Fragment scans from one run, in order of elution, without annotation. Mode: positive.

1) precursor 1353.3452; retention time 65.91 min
      M/Z intensity
-------------------
  281.125       346
  325.111       572
  325.972        99
  326.939       116
  340.979       490
  342.065       334
  355.129       960
  356.154       618
  371.191       616
  372.185       245
  429.144       865
  430.223       390
  445.169       999
  446.244       344
  503.258       152
  504.295       452
  518.929       329
  608.597       100
  800.805       122
  864.718       127
 1082.881       145
 1134.941       112
 1223.231       163
 1293.394       141
 1303.088       106
 1307.615       104
 1321.027       106
 1335.304       203

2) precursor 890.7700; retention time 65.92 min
      M/Z intensity
-------------------
  549.570        63
  551.623        45
  563.503        34
  575.573       599
  576.612        37
  577.614       152
  589.562       252
  590.500        31
  591.568       999
  592.483        37
  593.595       201
  595.663        21
  597.599        22
  603.708       232
  605.707        20
  616.621        28
  617.596       903
  618.536        35
  619.592       465
  827.873        25
  831.684        98
  845.788       251
  855.854        69
  873.010        60
  873.792       248
  890.776        44

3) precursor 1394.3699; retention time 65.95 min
      M/Z intensity
-------------------
  370.238       136
  604.454       208
  684.761       948
  752.632       330
  848.842       310
  958.913       325
  959.550       686
 1021.164       521
 1079.082       227
 1107.344       492
 1118.587       288
 1141.076       524
 1232.723       239
 1295.041       326
 1335.476       999
 1336.937       269
 1351.250       390
 1364.594       340
 1377.662       899
 1379.504       343

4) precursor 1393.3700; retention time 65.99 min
      M/Z intensity
-------------------
  751.690       200
  798.569       210
  938.644       122
 1045.140       437
 1052.673       307
 1115.595       528
 1297.771       552
 1305.223       675
 1335.510       438
 1375.014       999

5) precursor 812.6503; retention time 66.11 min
      M/Z intensity
-------------------
  184.035       197
  197.058       191
  208.014        50
  269.222        26
  341.285        26
  367.236        22
  390.305        30
  441.276        30
  449.502        23
  467.481        61
  535.477        64
  556.603        23
  605.809        36
  617.663        22
  627.629       999
  629.624        68
  669.999        29
  671.583        47
  714.691        24
  725.745        55
  752.726        43
  753.653       378
  754.765        25
  777.743       138
  780.636        25
  793.973        69
  794.779       108
  795.720       788

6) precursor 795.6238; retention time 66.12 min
      M/Z intensity
-------------------
  197.057       999
  237.081        80
  367.335        50
  475.450        48
  489.511        70
  509.397        60
  535.536        56
  543.556        90
  549.479        50
  577.453        57
  585.591       106
  597.605        56
  599.620       246
  603.550        70
  611.684       117
  617.582        58
  631.516        48
  645.621       107
  654.699        63
  671.613        89
  685.557       103
  699.678        91
  713.612       213
  725.708        62
  763.676       336
  764.666       161
  767.733        54
  777.719       514

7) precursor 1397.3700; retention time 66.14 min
      M/Z intensity
-------------------
  566.428       846
  632.658       181
  803.633       316
  823.720       388
  836.380       282
  957.160       429
 1055.473       495
 1304.178       369
 1324.836       999
 1340.846       623
 1344.247       862
 1353.240       518

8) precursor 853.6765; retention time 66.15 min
      M/Z intensity
-------------------
   95.084        50
  110.849        40
  120.966        76
  151.195        42
  162.954        60
  164.008       201
  184.072       999
  185.076       119
  278.103        38
  283.011        36
  360.043        40
  576.071        47
  670.609       149
  690.647       171
  703.965        50
  712.627       185
  748.265        42
  835.608       102

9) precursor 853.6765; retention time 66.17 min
      M/Z intensity
-------------------
  184.069        66
  551.761        21
  552.554        21
  571.576        49
  577.610        51
  579.457        37
  597.537        90
  615.645        23
  670.641        56
  712.002       111
  712.683       999
  713.401        36
  721.582        24
  730.756        28
  761.624        20
  765.629        20
  794.594       722
  795.196        57
  795.897        30
  809.344        33
  810.646       289
  811.439        22
  818.499        24
  820.736        28
  821.706        46
  834.789        69
  835.840       259
  836.712        76

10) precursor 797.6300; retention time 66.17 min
      M/Z intensity
-------------------
  184.008       184
  197.031       999
  198.043       326
  235.040       104
  237.134       109
  578.399        81
  599.717       144
  600.646       215
  601.604       123
  612.713        76
  613.630        79
  614.627        80
  618.586        74
  646.572       135
  647.621        95
  656.665       147
  673.693        72
  701.685        85
  714.628       150
  715.606       206
  737.551       100
  738.680       293
  754.696       117
  764.748       151
  765.670       368
  766.738       120
  779.827       287
  782.746       116

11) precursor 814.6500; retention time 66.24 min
      M/Z intensity
-------------------
  184.041       999
  185.043        87
  197.108        32
  467.468        56
  491.477        49
  493.458       249
  515.448        50
  517.426        86
  519.630        44
  521.602        68
  541.559        57
  543.558        83
  545.617        39
  547.528        85
  569.562        58
  571.507        33
  573.613       156
  575.565       440
  599.564       134
  601.582        67
  625.643        80
  629.620       286
  673.759        64
  755.626        31
  779.785        65
  796.043       134
  796.795       261
  797.741       808

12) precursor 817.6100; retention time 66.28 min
      M/Z intensity
-------------------
  124.999        39
  184.072       999
  185.076       148
  186.077        42
  817.606       571

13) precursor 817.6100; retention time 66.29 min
      M/Z intensity
-------------------
  183.998       999
  184.956       146
  185.938        35
  787.577        25
  798.732       165
  799.777       121

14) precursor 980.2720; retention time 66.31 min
      M/Z intensity
-------------------
  147.065        39
  149.044       875
  167.055       157
  207.031        53
  209.011        41
  221.083       844
  225.042       594
  227.021        29
  239.094       366
  266.997        66
  281.050       740
  285.008       319
  295.102        41
  299.060       972
  324.984        22
  326.965        45
  341.016       585
  344.974       226
  355.068       880
  359.027       999
  400.984       105
  415.035       418
  418.993        87
  429.087       254
  460.951        22
  475.003        74

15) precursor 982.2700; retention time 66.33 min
      M/Z intensity
-------------------
  149.044       999
  167.054       175
  221.083       791
  222.083       169
  223.079       169
  225.042       733
  239.093       339
  281.050       594
  282.049       225
  283.047       185
  285.008       295
  299.060       826
  300.060       312
  301.058       283
  341.016       403
  342.016       206
  343.015       215
  344.972       162
  355.068       687
  356.070       243
  357.067       232
  359.026       799
  360.027       332
  361.025       368
  415.034       278
  416.035       158
  417.035       203
  429.087       135

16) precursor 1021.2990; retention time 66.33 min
      M/Z intensity
-------------------
  376.429       204
  417.357       151
  463.537       161
  516.538       175
  615.751       566
  642.784       166
  655.238       180
  657.710       195
  709.694       334
  712.839       332
  804.918       232
  815.886       243
  840.839       280
  857.065       191
  861.754       163
  862.968       186
  892.789       226
  910.185       217
  934.083       363
  935.908       145
  942.922       191
  961.979       189
  963.510       487
  986.035       169
  990.861       226
 1003.950       999
 1005.022       674
 1007.042       420

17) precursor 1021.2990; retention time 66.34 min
      M/Z intensity
-------------------
  401.243       133
  403.375       152
  443.323       218
  499.598       119
  526.498       164
  528.665       132
  560.770       146
  599.596       242
  611.892       212
  613.802       135
  631.760       165
  702.471       169
  721.440       122
  825.583       206
  838.779       285
  839.820       152
  874.866       127
  921.365       230
  923.136       270
  925.800       338
  940.221       116
  957.155       149
  960.972       293
  974.870       295
  978.461       250
  989.989       156
 1002.967       999
 1004.100       351

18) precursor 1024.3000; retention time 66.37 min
      M/Z intensity
-------------------
  266.955       319
  340.969        88
  355.032       285
  415.167       162
  429.160       285
  445.263       277
  595.135       179
  704.598       267
  736.201       163
  755.966       552
  770.609       612
  781.737       278
  795.158       229
  795.906       106
  811.778       754
  835.740       440
  837.774       417
  876.464       158
  924.817       543
  947.239       703
  964.774       999
  966.459       151
  978.997       486
 1005.889       535
 1006.622       811

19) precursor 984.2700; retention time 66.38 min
      M/Z intensity
-------------------
  149.044       999
  150.042       180
  151.041       236
  167.054       195
  221.083       686
  222.083       263
  223.080       228
  225.042       564
  227.039       239
  239.094       283
  281.049       457
  282.051       206
  283.047       288
  285.007       178
  299.060       636
  300.059       270
  301.058       436
  341.015       257
  342.017       209
  343.015       236
  355.069       361
  356.068       327
  357.067       364
  359.027       503
  360.025       343
  361.024       553
  362.023       207
  417.033       191

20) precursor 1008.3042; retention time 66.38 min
      M/Z intensity
-------------------
  281.220       138
  355.155       371
  375.403       139
  429.145       555
  503.281       370
  565.893       176
  576.744       135
  587.701       141
  651.296       222
  780.534       151
  802.731       214
  833.064       127
  834.895       147
  860.923       189
  885.152       139
  896.833       142
  908.933       165
  916.680       122
  920.594       164
  922.089       171
  922.717       125
  947.215       163
  948.035       166
  949.622       311
  980.211       130
  989.955       999
  991.004       698
 1006.639       149

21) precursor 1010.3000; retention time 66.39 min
      M/Z intensity
-------------------
  313.081        79
  341.283       103
  355.187       191
  371.246        96
  429.016        84
  430.849       539
  433.484       107
  503.189        83
  623.303       204
  629.688        81
  685.692       127
  694.517       270
  783.933       103
  810.018       194
  820.648       101
  823.688       169
  839.693       174
  863.598        79
  899.286        77
  924.015       113
  948.109       112
  950.000       180
  950.990       135
  964.080       209
  965.073       191
  974.202       228
  992.233       999
  992.958       167

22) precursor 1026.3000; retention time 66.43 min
      M/Z intensity
-------------------
  281.228       181
  299.194       109
  301.080        91
  341.993       148
  422.315       101
  429.274       175
  446.188       257
  519.210       115
  578.591       158
  581.167        93
  703.661       115
  741.710       114
  773.741       114
  837.708       280
  838.787       219
  895.077       109
  912.013       173
  913.780        91
  926.513       204
  941.779       182
  950.185        96
  952.231       149
  953.207       149
  966.134       298
  990.137       281
  991.690        92
 1007.996       999
 1009.014       475

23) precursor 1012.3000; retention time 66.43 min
      M/Z intensity
-------------------
  251.101       237
  281.038       166
  325.118       393
  343.172       160
  355.266       206
  385.341       325
  399.039       145
  433.231       212
  473.268       305
  504.162       177
  633.722       160
  755.927       220
  768.882       155
  779.481       170
  803.802       164
  817.650       153
  828.966       223
  837.768       365
  840.147       265
  865.984       486
  879.971       235
  923.852       335
  967.677       393
  975.914       300
  982.242       294
  984.173       279
  993.952       999
  994.920       899

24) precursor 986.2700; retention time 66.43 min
      M/Z intensity
-------------------
  149.044       999
  150.043       275
  151.041       409
  221.084       605
  222.084       282
  223.079       431
  225.042       424
  227.038       345
  239.094       300
  281.050       408
  282.051       266
  283.047       430
  287.005       240
  299.061       498
  300.061       383
  301.057       797
  302.059       286
  343.014       441
  355.068       342
  356.070       275
  357.066       677
  358.066       353
  359.059       385
  360.028       334
  361.025       718
  362.025       402
  363.023       252
  417.033       310

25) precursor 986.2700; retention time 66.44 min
      M/Z intensity
-------------------
  281.014       563
  281.988       485
  282.988       931
  283.989       414
  284.993       278
  341.092       176
  342.065       229
  343.011       413
  343.999       295
  345.067       205
  355.047       194
  356.032       212
  357.034       542
  358.036       330
  359.036       308
  429.060       320
  430.083       459
  431.073       999
  432.068       798
  433.056       789
  434.068       260
  504.100       238
  505.108       639
  506.114       683
  507.094       834
  508.101       340
  509.081       202
  969.152       373

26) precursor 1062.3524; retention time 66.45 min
      M/Z intensity
-------------------
  317.359       267
  357.439       176
  436.413       146
  541.460       145
  581.268       170
  609.435       153
  627.599       538
  628.649       173
  636.953       180
  645.518       175
  655.662       626
  663.655       165
  683.798       402
  690.624       186
  756.827       182
  775.528       187
  843.112       156
  889.558       172
  899.871       149
  915.797       221
  923.799       440
  964.005       196
  978.816       260
 1001.190       261
 1003.976       154
 1008.053       194
 1045.108       999
 1046.148       620

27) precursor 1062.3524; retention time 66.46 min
      M/Z intensity
-------------------
  475.844       302
  485.455       252
  577.637       296
  627.618       420
  655.645       686
  659.709       266
  703.706       290
  766.100       233
  793.753       372
  823.686       275
  837.814       510
  850.936       276
  874.866       511
  889.817       385
  903.956       236
  962.649       305
  973.676       400
  998.755       285
 1002.558       642
 1004.425       242
 1005.159       233
 1019.985       318
 1028.133       329
 1034.040       230
 1042.997       240
 1044.245       999
 1044.991       655
 1045.926       361

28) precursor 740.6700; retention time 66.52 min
      M/Z intensity
-------------------
  437.434       173
  438.428       403
  439.419       579
  440.398       521
  441.423       451
  465.454       232
  466.438       658
  467.454       691
  468.447        70
  469.510        70
  494.547        39
  495.600        52
  523.617        25
  550.566        63
  551.579       111
  553.681        25
  577.623        85
  578.610       418
  579.591       999
  599.586        73
  605.646        42
  606.621       230
  607.618       703
  681.578        70
  695.630        26
  722.816        92
  723.729       281

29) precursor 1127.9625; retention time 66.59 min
      M/Z intensity
-------------------
  325.151        82
  355.140       105
  429.152       208
  544.566        77
  545.687        68
  743.788        66
  756.604        69
  767.836        76
  781.776       101
  809.779       111
  843.819       155
  866.998        71
  913.503        72
  940.095       122
  996.171       111
  999.486        68
 1014.172       101
 1027.925        68
 1039.999       113
 1054.018        82
 1067.890       200
 1068.973        96
 1070.204        83
 1071.788       124
 1092.079       142
 1110.039       673
 1111.254       187
 1127.970       999

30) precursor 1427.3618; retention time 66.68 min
      M/Z intensity
-------------------
  481.209       183
  486.532        46
  577.622       137
  603.636        84
  821.678        57
  833.480        37
  851.665       999
 1036.728        84
 1165.477        74
 1266.081        92
 1337.784        94
 1366.205        57
 1396.141       107

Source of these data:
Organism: Mus musculus
Mass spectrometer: LTQ Orbitrap Velos
This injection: material: lung; time: 1 days; method: lipidomics LC-MS/MS positive mode, LTQ Orbitrap Velos
Data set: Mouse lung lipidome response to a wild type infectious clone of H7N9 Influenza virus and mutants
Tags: omics, lipidomics, H7N9
Accession: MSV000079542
